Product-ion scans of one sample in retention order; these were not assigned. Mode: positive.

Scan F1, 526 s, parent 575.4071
mass_to_charge: [575.4114, 398.2605, 386.2573, 386.7613, 209.1150, 398.7595, 399.2759, 361.2035, 387.2576, 539.4603, 120.0873, 402.2835, 541.0061, 218.1187]
rel_int: [100, 52, 33, 28, 12, 11, 8, 7, 6, 6, 6, 6, 6, 5]

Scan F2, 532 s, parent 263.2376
mass_to_charge: [263.2359, 245.2302, 81.0698, 95.0846, 147.1161, 243.1447, 151.1366, 175.1491, 97.0622, 161.1341, 109.0985, 123.1117, 155.1410, 133.0966]
rel_int: [100, 18, 17, 15, 10, 9, 9, 8, 7, 7, 7, 7, 6, 6]

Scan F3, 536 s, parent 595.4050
mass_to_charge: [335.1913, 317.1797, 336.1953, 318.1815, 358.2048, 595.4069, 319.1851, 353.1995, 337.1943, 335.1271]
rel_int: [100, 63, 21, 11, 4, 4, 3, 3, 2, 2]

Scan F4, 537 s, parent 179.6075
mass_to_charge: [168.0980, 177.1068, 159.0953, 155.9754, 178.1017, 126.0486, 158.0770, 173.9429, 165.9732, 123.0598, 168.2054, 131.0840, 81.0670, 130.0478]
rel_int: [100, 64, 18, 17, 17, 14, 11, 10, 9, 9, 8, 7, 7, 7]

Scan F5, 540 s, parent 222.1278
mass_to_charge: [222.1298, 149.0135, 131.0017, 201.1598, 105.0696, 100.9691, 214.1250, 129.9859, 193.0199, 137.9645, 167.0271]
rel_int: [100, 26, 21, 14, 13, 10, 9, 8, 8, 7, 7]

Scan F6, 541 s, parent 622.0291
mass_to_charge: [622.0311, 540.0023, 247.9362, 455.9919, 413.9717, 481.3502, 619.3676, 311.9547, 245.9400, 290.9305, 477.9965, 352.9650, 371.2634, 393.9673]
rel_int: [100, 17, 10, 9, 7, 5, 5, 5, 5, 4, 4, 4, 4, 4]

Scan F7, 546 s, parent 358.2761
mass_to_charge: [358.2771, 312.2744, 254.2845, 145.0347, 168.9904, 338.3469, 311.8557, 313.2383, 275.9744, 290.9858, 299.2000, 189.0048, 264.2592, 81.0694]
rel_int: [100, 30, 24, 13, 12, 11, 10, 10, 9, 9, 9, 9, 9, 8]

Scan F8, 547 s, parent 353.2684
mass_to_charge: [184.0717, 264.2691, 353.2673, 331.3011, 343.2834, 351.2595, 343.7848, 265.2692, 333.2629, 185.0778, 179.1747, 314.9408, 256.2615, 124.9959]
rel_int: [100, 67, 54, 36, 26, 18, 13, 10, 10, 9, 8, 8, 7, 7]

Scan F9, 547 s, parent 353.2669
mass_to_charge: [184.0747, 264.2659, 353.2684, 343.2938, 185.0752, 147.0894, 343.2567, 263.2177, 147.1153, 95.0836, 302.8781, 85.0901, 239.1986, 331.8924]
rel_int: [100, 52, 46, 28, 11, 10, 8, 8, 7, 7, 6, 6, 6, 6]

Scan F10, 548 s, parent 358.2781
mass_to_charge: [358.2774, 312.2666, 338.3461, 254.2917, 241.1309, 356.2809, 130.0678, 148.9738, 109.0995, 254.2444, 313.2768, 107.0870, 215.1759, 219.1215]
rel_int: [100, 29, 24, 23, 21, 13, 13, 12, 11, 11, 11, 10, 10, 10]

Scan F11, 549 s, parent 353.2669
mass_to_charge: [184.0748, 264.2685, 353.2685, 343.7898, 329.1631, 343.2887, 311.1959, 351.2735, 311.1598, 217.0396, 153.0047, 343.2606, 203.0218, 189.0094]
rel_int: [100, 57, 56, 26, 24, 23, 15, 13, 9, 9, 7, 7, 7, 7]

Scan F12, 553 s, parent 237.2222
mass_to_charge: [219.2121, 121.1110, 141.9845, 131.9952, 165.1253, 168.1349, 97.1019, 219.1650, 194.9282, 163.1514, 179.0619, 91.0526, 135.1196, 137.1350]
rel_int: [100, 68, 60, 57, 51, 51, 49, 47, 45, 43, 40, 38, 38, 38]

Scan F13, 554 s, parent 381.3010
mass_to_charge: [311.1917, 329.1992, 330.2037, 271.2464, 289.2451, 293.1790, 359.7505, 312.1930, 123.0623, 121.1022, 162.8302, 340.8088, 261.2615, 290.2644]
rel_int: [100, 70, 30, 27, 21, 18, 16, 14, 13, 13, 12, 12, 11, 11]

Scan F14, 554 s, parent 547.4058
mass_to_charge: [311.1918, 329.2019, 547.4017, 312.1942, 330.2046, 293.1778, 545.3611, 313.1887, 537.4781, 527.0034, 534.4603, 219.1767, 372.2758, 377.2480]
rel_int: [100, 79, 33, 23, 14, 10, 8, 8, 7, 7, 7, 6, 6, 6]

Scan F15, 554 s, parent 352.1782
mass_to_charge: [264.2659, 184.0738, 330.1639, 331.1574, 85.1022, 90.0531, 327.1657, 329.2025, 311.1859, 328.1690, 350.2613, 329.1730, 174.9897, 199.0015]
rel_int: [100, 54, 29, 28, 27, 27, 26, 25, 22, 21, 21, 20, 19, 18]

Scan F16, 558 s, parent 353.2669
mass_to_charge: [353.2668, 351.2308, 351.2639, 264.2682, 184.0748, 331.2125, 343.2901, 350.7661, 313.2096, 185.0710, 270.1643, 75.8723, 335.2056, 183.1732]
rel_int: [100, 12, 8, 4, 4, 2, 1, 1, 1, 1, 1, 1, 1, 1]

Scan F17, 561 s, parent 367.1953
mass_to_charge: [367.1918, 365.1337, 264.2615, 265.2681, 329.2489, 305.2608, 184.0546, 139.0467, 281.1862, 348.1849, 181.0534, 365.3026, 225.1573, 196.2453]
rel_int: [100, 10, 7, 7, 6, 6, 5, 5, 4, 4, 4, 4, 4, 3]

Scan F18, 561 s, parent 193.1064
mass_to_charge: [135.0446, 133.0670, 193.1095, 143.9432, 165.0644, 151.0962, 151.0480, 168.0111, 147.1095, 163.9827, 188.9931]
rel_int: [100, 36, 35, 33, 33, 28, 25, 25, 24, 23, 12]

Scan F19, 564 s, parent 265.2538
mass_to_charge: [265.2558, 83.0840, 95.0840, 247.2366, 211.1365, 141.0323, 110.1058, 135.1188, 147.1190, 112.0296, 191.1475, 112.1211, 166.9756, 179.1633]
rel_int: [100, 19, 18, 17, 10, 9, 8, 8, 7, 7, 7, 6, 6, 6]

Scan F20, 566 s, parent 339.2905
mass_to_charge: [339.2862, 337.1068, 81.0721, 245.0855, 310.8558, 321.1534, 163.1203, 316.7498, 203.0643, 267.2609, 211.0992, 265.2521, 217.0777, 234.0579]
rel_int: [100, 76, 18, 12, 12, 11, 10, 10, 10, 10, 9, 9, 9, 9]

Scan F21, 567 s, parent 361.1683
mass_to_charge: [361.1653, 169.0163, 229.0368, 203.0250, 337.2025, 359.1647, 205.0122, 343.2020, 217.0336, 263.0556, 154.9957, 189.0100, 231.0396, 277.0706]
rel_int: [100, 31, 30, 27, 26, 25, 23, 20, 20, 15, 15, 14, 14, 14]

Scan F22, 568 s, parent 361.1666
mass_to_charge: [337.2066, 237.0198, 167.0058, 231.0816, 338.2056, 355.2183, 153.9879, 85.1035, 265.0757, 191.0049, 341.2019, 227.0204, 340.1450, 359.2206]
rel_int: [100, 15, 12, 11, 11, 11, 10, 10, 10, 9, 9, 9, 8, 8]

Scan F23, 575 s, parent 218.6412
mass_to_charge: [207.1340, 149.0139, 167.0202, 216.1426, 207.1043, 131.0017, 97.1019, 123.1152, 185.0316, 135.1182, 216.1075, 198.1235, 206.8856, 166.9989]
rel_int: [100, 33, 28, 26, 15, 14, 11, 10, 8, 8, 6, 6, 5, 5]

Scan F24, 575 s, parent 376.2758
mass_to_charge: [376.2753, 339.2191, 357.2325, 244.1526, 131.0020, 321.2134, 339.2891, 358.3057, 207.1310, 337.2105, 340.2922, 167.0238, 357.3122, 336.1716]
rel_int: [100, 60, 23, 17, 16, 13, 11, 10, 10, 9, 9, 8, 8, 8]

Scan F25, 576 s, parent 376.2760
mass_to_charge: [376.2784, 357.2975, 374.3058, 339.2239, 339.1602, 265.2644, 357.2328, 337.1663, 338.1763, 95.0857, 181.1670, 340.2259, 144.1597, 213.0419]
rel_int: [100, 55, 54, 42, 38, 34, 34, 33, 33, 30, 30, 30, 28, 25]

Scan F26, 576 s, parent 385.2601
mass_to_charge: [383.2823, 363.2817, 189.0070, 383.3259, 379.8000, 164.0078, 305.0971, 161.1354, 303.0928, 149.0067, 245.8155, 165.0945, 248.2454, 338.9272]
rel_int: [100, 27, 26, 17, 16, 14, 14, 14, 13, 13, 13, 12, 11, 11]

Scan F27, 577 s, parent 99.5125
mass_to_charge: [97.0098, 87.0038, 88.0218, 98.0094, 96.0108]
rel_int: [100, 73, 41, 39, 19]

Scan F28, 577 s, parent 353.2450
mass_to_charge: [353.2456, 184.0754, 264.2690, 343.2902, 344.2995, 265.2627, 331.3032, 302.8800, 125.0008, 343.7819, 190.0091, 344.2480, 135.1205, 147.1119]
rel_int: [100, 91, 82, 27, 21, 20, 13, 11, 10, 9, 9, 8, 8, 8]

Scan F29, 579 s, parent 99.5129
mass_to_charge: [97.0089, 88.0226, 96.0098, 87.0031, 77.9917]
rel_int: [100, 71, 69, 59, 55]

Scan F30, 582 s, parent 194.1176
mass_to_charge: [194.1198, 113.0674, 131.9447, 142.9991, 124.9767, 135.0455, 173.9239, 170.9548, 102.9474]
rel_int: [100, 10, 10, 9, 8, 8, 8, 7, 6]

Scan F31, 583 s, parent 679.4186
mass_to_charge: [679.4153, 184.0745, 677.4121, 185.0774, 267.0940, 436.8426, 219.1685, 449.8966, 676.9144, 370.2438, 676.5389, 512.3143, 588.0309, 140.0082]
rel_int: [100, 70, 13, 5, 3, 3, 3, 3, 3, 2, 2, 2, 2, 2]

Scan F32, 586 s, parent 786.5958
mass_to_charge: [184.0742, 786.5999, 124.9996, 185.0770, 784.5837, 605.5518]
rel_int: [100, 34, 8, 3, 2, 2]

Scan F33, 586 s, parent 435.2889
mass_to_charge: [169.0260, 112.9973, 435.2916, 400.2596, 331.1768, 100.0892, 189.9411, 318.7452, 123.1175, 249.2585, 210.9259, 424.8017, 99.1137, 174.9891]
rel_int: [100, 36, 28, 14, 13, 12, 12, 12, 12, 12, 11, 11, 10, 10]

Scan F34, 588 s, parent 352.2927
mass_to_charge: [184.0731, 264.2686, 343.2824, 331.3005, 125.0008, 107.0558, 131.0870, 314.2859, 331.7418, 185.0745, 343.7879, 266.9092, 331.8279, 304.1714]
rel_int: [100, 85, 43, 24, 18, 16, 14, 14, 13, 12, 12, 12, 11, 10]

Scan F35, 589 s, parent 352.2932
mass_to_charge: [184.0743, 264.2702, 343.2752, 343.7902, 86.0988, 175.0902, 265.2841, 331.3060, 139.8854, 256.2592, 280.7198, 325.2922, 104.1077, 124.9965]
rel_int: [100, 44, 36, 29, 21, 15, 15, 15, 12, 12, 11, 11, 10, 10]

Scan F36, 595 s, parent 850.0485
mass_to_charge: [808.0078, 850.0402, 184.0744, 809.0006, 248.9231, 112.0030, 525.9553, 530.1647, 810.0078, 494.0138, 843.0193, 292.1006, 825.6162, 451.9754]
rel_int: [100, 54, 45, 18, 15, 14, 11, 11, 11, 11, 11, 9, 9, 9]

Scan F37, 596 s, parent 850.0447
mass_to_charge: [808.0018, 809.0018, 850.0433, 184.0736, 675.9769, 310.3262, 846.6877, 177.0346, 317.9506, 158.9912, 639.3346, 824.0364, 326.8394, 431.9411]
rel_int: [100, 33, 29, 20, 15, 12, 11, 10, 10, 10, 10, 10, 10, 9]

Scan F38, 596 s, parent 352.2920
mass_to_charge: [264.2668, 184.0751, 343.2906, 331.3041, 221.0276, 239.2313, 85.1039, 241.7278, 301.0451, 139.0784, 318.1955, 352.2936, 77.0073, 83.0831]
rel_int: [100, 94, 40, 16, 13, 12, 10, 10, 9, 8, 8, 8, 8, 8]

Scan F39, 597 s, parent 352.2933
mass_to_charge: [264.2682, 184.0753, 265.2737, 343.2844, 95.0240, 145.1078, 343.7888, 146.9850, 225.8403, 161.0954, 147.0888, 319.0723, 294.2776, 327.1666]
rel_int: [100, 71, 49, 31, 16, 13, 13, 12, 12, 12, 12, 12, 11, 11]

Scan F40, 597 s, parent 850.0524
mass_to_charge: [807.9983, 184.0766, 850.0457, 808.9940, 807.9441, 563.9685, 846.5271, 313.2042, 776.9869, 332.1978, 176.9238, 333.2473, 675.9937, 170.9013]
rel_int: [100, 23, 20, 12, 11, 9, 9, 9, 8, 7, 7, 7, 7, 7]

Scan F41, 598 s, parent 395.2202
mass_to_charge: [367.1997, 349.1888, 372.2073, 189.0085, 374.2056, 331.1696, 174.9905, 373.2057, 173.0096, 177.0086, 368.1975, 390.2187, 352.1838, 350.1986]
rel_int: [100, 57, 46, 36, 33, 29, 28, 28, 22, 22, 17, 17, 16, 16]

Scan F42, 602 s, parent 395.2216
mass_to_charge: [393.2980, 367.2004, 372.2070, 349.1858, 189.0072, 331.1778, 374.2029, 174.9909, 369.1949, 354.2007, 173.0121, 351.1859, 368.2086, 142.9984]
rel_int: [100, 60, 48, 38, 35, 25, 18, 17, 12, 10, 10, 9, 8, 8]

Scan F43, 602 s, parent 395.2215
mass_to_charge: [393.2982, 367.1995, 372.2035, 349.1902, 189.0052, 313.1652, 373.2068, 174.9921, 187.0320, 369.1936, 331.1759, 185.0113, 203.0186, 368.2044]
rel_int: [100, 61, 47, 26, 17, 15, 12, 11, 10, 10, 10, 9, 9, 9]

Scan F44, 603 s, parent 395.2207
mass_to_charge: [393.2988, 372.2031, 367.1999, 349.1896, 331.1816, 174.9900, 369.1936, 189.0046, 374.2023, 177.0057, 373.2084, 354.1969, 368.2034, 350.1956]
rel_int: [100, 49, 46, 32, 26, 22, 17, 16, 14, 13, 12, 12, 12, 11]

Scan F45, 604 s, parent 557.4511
mass_to_charge: [301.2157, 302.2175, 343.2539, 301.1658, 177.1226, 327.0485, 353.2501, 242.2923, 426.3151, 513.2371, 331.2111, 403.2724, 422.8015, 446.8332]
rel_int: [100, 20, 13, 12, 7, 7, 6, 6, 6, 6, 5, 5, 5, 5]

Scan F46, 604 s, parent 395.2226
mass_to_charge: [372.2053, 393.2951, 367.2027, 349.1893, 369.1916, 351.1793, 373.2035, 189.0060, 203.0197, 331.1752, 174.9886, 176.9870, 368.2037, 173.0130]
rel_int: [100, 97, 78, 78, 46, 29, 29, 26, 24, 21, 20, 18, 18, 17]

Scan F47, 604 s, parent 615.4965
mass_to_charge: [615.4991, 612.4127, 274.0849, 284.2607, 393.9792, 301.2104, 445.1804, 300.1653, 374.2388, 612.8993, 372.2787, 437.2398, 204.0917, 572.4728]
rel_int: [100, 11, 5, 5, 4, 4, 4, 4, 3, 3, 3, 3, 3, 3]

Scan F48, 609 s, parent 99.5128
mass_to_charge: [97.0105, 88.0051, 96.0090, 98.0037, 88.1100]
rel_int: [100, 47, 27, 25, 20]

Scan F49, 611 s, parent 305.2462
mass_to_charge: [305.2441, 294.8922, 230.1617, 288.2424, 188.0671, 287.0816, 301.1698, 231.8717, 303.1385, 303.2091, 302.6794, 278.0938]
rel_int: [100, 3, 3, 3, 3, 3, 3, 2, 2, 2, 2, 2]

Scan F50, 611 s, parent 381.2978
mass_to_charge: [381.2979, 357.1932, 339.1837, 174.9908, 189.0062, 359.1880, 203.0230, 358.1964, 341.1777, 360.1954, 140.9851, 131.0004, 338.3366, 340.1902]
rel_int: [100, 47, 24, 16, 15, 13, 8, 8, 7, 6, 6, 6, 5, 5]

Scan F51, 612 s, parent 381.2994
mass_to_charge: [381.2988, 357.1949, 339.1848, 189.0060, 359.1901, 203.0204, 185.0110, 358.1990, 174.9917, 341.1776, 199.0274, 338.3410, 337.1733, 143.0009]
rel_int: [100, 88, 40, 38, 33, 19, 18, 16, 15, 14, 13, 11, 9, 9]

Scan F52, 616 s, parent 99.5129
mass_to_charge: [97.0115, 88.0044, 97.0290]
rel_int: [100, 46, 30]

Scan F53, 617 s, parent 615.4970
mass_to_charge: [615.4968, 334.1647, 204.0894, 272.1873, 339.2250, 273.0061, 333.6904, 175.1295, 328.9648, 89.1054, 613.4279, 176.1342, 139.0569, 204.1535]
rel_int: [100, 15, 12, 11, 10, 9, 9, 9, 9, 8, 8, 8, 8, 8]

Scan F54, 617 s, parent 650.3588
mass_to_charge: [650.3569, 468.2975, 648.4366, 569.3370, 144.0669, 339.2225, 191.0393, 320.0633, 380.7755, 578.3455, 264.1875, 219.0189, 204.0810, 354.2303]
rel_int: [100, 34, 26, 23, 15, 15, 14, 14, 14, 14, 13, 12, 12, 12]

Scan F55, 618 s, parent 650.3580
mass_to_charge: [650.3640, 569.3186, 647.4136, 468.3033, 467.7884, 380.7675, 204.0879, 468.8069, 380.2807, 219.0188, 370.7598, 163.0562, 186.0773, 371.2605]
rel_int: [100, 37, 25, 22, 21, 17, 17, 17, 16, 15, 14, 12, 12, 12]

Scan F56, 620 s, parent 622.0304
mass_to_charge: [622.0322, 381.2977, 539.9981, 331.9559, 619.3630, 329.9604, 341.3082, 566.1557, 269.9318, 558.0197, 351.9660, 288.9361, 564.1912, 333.9551]
rel_int: [100, 11, 9, 5, 5, 5, 4, 4, 4, 4, 3, 3, 3, 3]

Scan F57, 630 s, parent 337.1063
mass_to_charge: [337.1031, 249.1852, 335.1539, 182.0562, 233.2233, 230.8765, 224.9929, 230.0070, 102.0516, 288.0713, 297.0995, 331.2177, 333.8558, 169.8770]
rel_int: [100, 16, 14, 12, 12, 11, 11, 11, 9, 9, 8, 8, 7, 7]

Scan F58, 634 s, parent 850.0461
mass_to_charge: [808.0003, 850.0427, 184.0723, 809.0018, 847.5595, 185.0786, 805.5492, 186.9960, 597.4050, 270.8945, 810.0778, 111.0153, 543.9658, 327.1667]
rel_int: [100, 69, 38, 16, 15, 15, 14, 12, 12, 11, 10, 10, 10, 9]

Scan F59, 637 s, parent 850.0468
mass_to_charge: [808.0015, 850.0476, 184.0738, 809.0087, 675.9738, 284.8309, 367.1872, 810.0254, 711.5176, 637.7076, 254.0867, 774.0161, 805.6725, 333.7343]
rel_int: [100, 55, 52, 37, 18, 11, 10, 10, 10, 9, 8, 8, 8, 8]

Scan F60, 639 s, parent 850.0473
mass_to_charge: [808.0009, 850.0485, 184.0726, 809.0031, 245.9391, 239.9858, 675.9770, 807.9004, 246.9283, 805.5189, 830.0034, 102.0566, 400.8552, 696.0033]
rel_int: [100, 50, 49, 18, 14, 11, 11, 11, 10, 10, 10, 9, 9, 9]

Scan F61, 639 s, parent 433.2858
mass_to_charge: [433.2822, 377.2213, 214.1209, 184.0733, 216.1404, 109.0638, 281.1143, 431.2421, 161.0691, 416.2588, 315.2219, 388.2488, 137.1171, 429.7655]
rel_int: [100, 25, 23, 20, 16, 14, 14, 14, 12, 12, 12, 12, 12, 12]

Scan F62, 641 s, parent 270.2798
mass_to_charge: [253.1858, 252.2044, 152.0309, 235.0040, 204.8916, 203.8786, 180.9086]
rel_int: [100, 86, 79, 76, 72, 66, 62]

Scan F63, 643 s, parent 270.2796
mass_to_charge: [270.2826, 93.9357, 168.9753, 251.2434, 234.1550, 147.9898, 229.2220, 155.9867, 230.1426]
rel_int: [100, 12, 11, 10, 9, 6, 6, 6, 6]

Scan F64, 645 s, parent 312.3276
mass_to_charge: [312.3291, 270.2793, 310.3111, 101.9667, 283.1671, 279.1297, 267.2370, 82.0752, 308.8867, 295.1649, 189.0094, 86.1044, 309.0954, 163.9078]
rel_int: [100, 17, 8, 7, 7, 6, 5, 5, 5, 4, 4, 4, 4, 3]

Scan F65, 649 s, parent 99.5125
mass_to_charge: [99.5121, 97.0101, 88.0039, 89.5032]
rel_int: [100, 71, 60, 13]

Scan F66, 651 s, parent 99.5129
mass_to_charge: [97.0090, 99.5129, 94.5246, 93.5895, 98.0073]
rel_int: [100, 71, 18, 17, 10]

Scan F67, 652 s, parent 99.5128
mass_to_charge: [99.5128, 97.0078, 88.0025, 92.9481]
rel_int: [100, 83, 15, 9]

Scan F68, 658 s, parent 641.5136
mass_to_charge: [641.5121, 491.4662, 558.4469, 135.0931, 581.1878, 600.4311, 611.1882, 623.4392, 139.0055, 599.4341, 598.0600, 162.9106, 462.9610, 357.1646]
rel_int: [100, 1, 1, 1, 1, 1, 1, 1, 1, 1, 1, 1, 1, 1]

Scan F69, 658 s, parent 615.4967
mass_to_charge: [615.4966, 329.2440, 330.2514, 204.0870, 601.5292, 611.8826, 264.2662, 311.2543, 612.3887, 440.2235, 353.8208, 243.2570, 338.2810, 268.0403]
rel_int: [100, 28, 5, 4, 4, 4, 3, 2, 2, 2, 2, 2, 2, 2]

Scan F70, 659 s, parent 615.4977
mass_to_charge: [615.4963, 329.2426, 330.2466, 204.0871, 141.0778, 252.2840, 339.2906, 564.5050, 329.0824, 520.1135, 333.2326, 144.0710, 264.2693, 261.1138]
rel_int: [100, 30, 4, 2, 1, 1, 1, 1, 1, 1, 1, 1, 1, 1]

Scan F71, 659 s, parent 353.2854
mass_to_charge: [184.0734, 351.2086, 331.3102, 344.7957, 242.2402, 202.0254, 80.9459, 309.1693, 309.2951, 172.1160, 234.1874, 287.9121, 311.2692, 249.1426]
rel_int: [100, 52, 51, 42, 37, 35, 34, 33, 32, 30, 29, 29, 28, 25]

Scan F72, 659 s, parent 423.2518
mass_to_charge: [395.2283, 377.2205, 189.0063, 359.2071, 174.9900, 177.0052, 397.2277, 396.2370, 400.2352, 401.2334, 176.9887, 143.0026, 203.0172, 379.2108]
rel_int: [100, 72, 67, 39, 35, 35, 32, 30, 27, 24, 24, 23, 23, 21]

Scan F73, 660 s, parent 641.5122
mass_to_charge: [641.5123, 499.5598, 599.4267, 264.2722]
rel_int: [100, 1, 1, 1]

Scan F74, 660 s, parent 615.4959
mass_to_charge: [615.4970, 329.2440, 329.2022, 330.2447, 264.2682, 586.2462, 87.0431, 527.4222, 190.9842, 484.0302, 339.2867, 162.0386, 345.2949, 345.2045]
rel_int: [100, 22, 2, 2, 2, 2, 1, 1, 1, 1, 1, 1, 1, 1]

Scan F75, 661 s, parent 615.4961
mass_to_charge: [615.4996, 329.2460, 204.0884, 320.2911, 612.4018, 601.5258, 611.8879, 330.2485, 252.2650, 375.9528, 565.8539, 251.1848, 175.1150, 612.4448]
rel_int: [100, 22, 4, 3, 2, 2, 2, 2, 2, 2, 2, 2, 2, 2]

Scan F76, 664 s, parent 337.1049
mass_to_charge: [298.3116, 337.1040, 299.3185, 103.0738, 125.0306, 291.8913, 223.0984, 81.0585, 110.0694, 152.9865, 213.0199, 317.1447, 299.1183, 308.8999]
rel_int: [100, 53, 11, 8, 7, 7, 7, 7, 6, 6, 6, 6, 6, 6]

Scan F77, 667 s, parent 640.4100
mass_to_charge: [640.4092, 637.9286, 87.0443, 638.4395, 81.0315, 599.4272, 229.1423, 617.3973, 261.1737, 617.4343, 97.0968, 458.2375, 153.0081, 438.2946]
rel_int: [100, 15, 10, 10, 9, 6, 6, 4, 4, 3, 3, 3, 3, 3]

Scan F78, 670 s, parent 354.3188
mass_to_charge: [184.0727, 147.0803, 351.8328, 95.0195, 264.2658, 352.3621, 343.2881, 293.2867, 205.1532, 234.1830, 239.1957, 85.0968, 319.9573, 109.0928]
rel_int: [100, 27, 23, 20, 20, 20, 18, 18, 17, 17, 15, 14, 14, 14]

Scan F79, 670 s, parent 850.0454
mass_to_charge: [808.0007, 850.0448, 809.0132, 184.0687, 305.9792, 693.9998, 647.4815, 807.8578, 186.0826, 603.1283, 809.9684, 845.7930, 341.1777, 177.9964]
rel_int: [100, 34, 28, 22, 11, 9, 9, 9, 8, 8, 8, 8, 7, 6]

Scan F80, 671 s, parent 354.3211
mass_to_charge: [184.0748, 264.2739, 162.9075, 225.1768, 239.2336, 336.7335, 351.8356, 99.1208, 85.1032, 93.0342, 137.1342, 191.1901, 344.3008, 85.0443]
rel_int: [100, 21, 15, 14, 13, 13, 12, 12, 11, 11, 11, 11, 11, 11]

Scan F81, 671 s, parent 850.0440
mass_to_charge: [808.0025, 850.0430, 184.0734, 175.9894, 809.0252, 245.9371, 807.9200, 248.9282, 655.9770, 446.9188, 660.6004, 805.5971, 359.8531, 560.5062]
rel_int: [100, 29, 17, 13, 13, 12, 10, 9, 9, 9, 7, 7, 7, 7]

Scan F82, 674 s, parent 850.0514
mass_to_charge: [808.0047, 850.0505, 184.0729, 809.0049, 675.9734, 846.6204, 846.5618, 676.9836, 808.7531, 641.5416, 707.5419, 295.9891, 225.0413, 544.9249]
rel_int: [100, 36, 19, 12, 8, 7, 6, 6, 6, 6, 6, 6, 5, 5]

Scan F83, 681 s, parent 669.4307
mass_to_charge: [669.4316, 666.9559, 87.0443, 667.4465, 203.1266, 667.9215, 197.1172, 648.9888, 341.1899, 184.0758, 229.1367, 399.2187, 650.4355, 399.0457]
rel_int: [100, 33, 28, 9, 5, 5, 5, 4, 4, 4, 4, 4, 4, 3]

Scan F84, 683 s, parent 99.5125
mass_to_charge: [97.0070, 99.5123, 91.0060]
rel_int: [100, 88, 11]

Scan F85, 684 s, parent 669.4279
mass_to_charge: [669.4345, 667.4576, 666.9453, 87.0436, 646.4235, 117.0947, 229.1448, 475.2899, 647.4450, 646.9353, 130.0691, 203.1338, 275.0981, 620.1484]
rel_int: [100, 18, 11, 7, 7, 4, 4, 4, 3, 2, 2, 2, 2, 2]

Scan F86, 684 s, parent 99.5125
mass_to_charge: [97.0109, 98.0065, 88.0016]
rel_int: [100, 46, 27]

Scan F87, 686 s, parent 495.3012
mass_to_charge: [495.2997, 492.4987, 447.9779, 493.5571, 90.9760, 216.1068, 321.0559, 447.9277, 493.6829, 204.0834, 246.1370, 320.1233, 255.2335, 457.1708]
rel_int: [100, 2, 2, 2, 2, 2, 2, 2, 2, 2, 2, 2, 2, 2]

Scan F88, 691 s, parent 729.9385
mass_to_charge: [184.0733, 264.2684, 204.0868, 572.5238, 554.5129, 186.0767, 282.2806, 265.2731, 300.2937, 727.4745, 726.5352, 138.0541, 589.5124, 126.0555]
rel_int: [100, 41, 37, 28, 28, 19, 18, 16, 14, 14, 10, 10, 9, 9]

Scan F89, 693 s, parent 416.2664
mass_to_charge: [404.7578, 395.7513, 405.2606, 396.7509, 405.7606, 396.2567, 416.2647, 395.9464, 397.2647, 85.0278, 394.2519, 406.2545, 265.2724, 397.7551]
rel_int: [100, 84, 46, 42, 39, 27, 17, 16, 16, 16, 15, 14, 12, 12]

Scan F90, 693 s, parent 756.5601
mass_to_charge: [756.5606, 184.0742, 502.3378, 576.4947, 185.0765, 753.5760, 754.5331, 595.5131, 615.4968, 619.6124, 754.0574]
rel_int: [100, 8, 2, 1, 1, 1, 1, 1, 1, 1, 1]

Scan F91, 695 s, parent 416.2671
mass_to_charge: [395.7553, 404.7590, 405.7643, 405.2618, 407.2625, 397.2510, 396.2585, 396.7555, 406.2584, 190.0147, 395.8514, 81.0348, 406.7530, 396.6531]
rel_int: [100, 70, 29, 20, 18, 18, 17, 10, 10, 9, 9, 9, 8, 8]

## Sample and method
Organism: Mus musculus
Instrument: maXis
Material: small intestine
Treatment: saline, Streptococcus
Title: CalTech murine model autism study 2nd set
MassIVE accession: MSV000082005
